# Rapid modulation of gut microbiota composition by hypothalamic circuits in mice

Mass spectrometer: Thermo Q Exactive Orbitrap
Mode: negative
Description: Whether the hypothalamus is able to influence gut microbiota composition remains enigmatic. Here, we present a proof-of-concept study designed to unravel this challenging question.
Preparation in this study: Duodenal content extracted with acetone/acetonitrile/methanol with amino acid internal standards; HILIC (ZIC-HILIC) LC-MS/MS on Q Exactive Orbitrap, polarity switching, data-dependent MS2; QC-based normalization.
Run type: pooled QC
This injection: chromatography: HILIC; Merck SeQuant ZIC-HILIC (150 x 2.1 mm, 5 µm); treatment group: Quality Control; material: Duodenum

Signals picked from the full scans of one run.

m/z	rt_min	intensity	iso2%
177.0425	31.25	3.0e4	-
127.0050	31.25	3.0e4	-
183.0052	31.31	1.4e5	-
766.5423	31.36	2.7e4	-
132.8691	31.42	8.7e5	-
132.9930	31.42	7.7e5	-
182.9828	31.42	4.3e5	-
137.0003	31.42	5.4e4	-
204.9739	31.42	3.1e4	-
189.0780	31.42	3.1e4	-
91.0282	31.47	1.4e5	-
228.9034	31.47	3.7e4	-
325.2388	31.47	3.2e4	-
243.8994	31.47	2.9e4	-
208.8455	31.52	2.9e4	-
157.8731	31.52	2.7e4	-
185.0573	31.52	2.7e4	-
132.8691	31.58	9.6e5	-
156.0062	31.58	1.2e5	-
137.0003	31.58	6.3e4	-
182.9977	31.63	3.1e5	-
146.9610	31.74	5.8e4	-
98.9076	31.79	2.8e4	-
164.8920	31.79	2.8e4	-
183.0052	31.85	1.5e5	-
183.0189	31.85	2.8e4	-
222.9029	31.85	2.7e4	-
182.9819	31.90	4.2e5	-
71.0139	31.90	1.5e5	-
137.0003	31.90	8.2e4	-
156.0318	31.90	3.2e4	-
228.9031	31.95	3.8e4	-
199.0380	31.95	2.7e4	-
204.9325	31.95	2.7e4	-
263.8909	31.95	2.6e4	-
182.9241	32.01	8.0e4	-
182.9710	32.01	4.5e4	-
133.9967	32.01	2.8e4	-
154.0521	32.01	2.6e4	-
68.9958	32.06	9.9e5	-
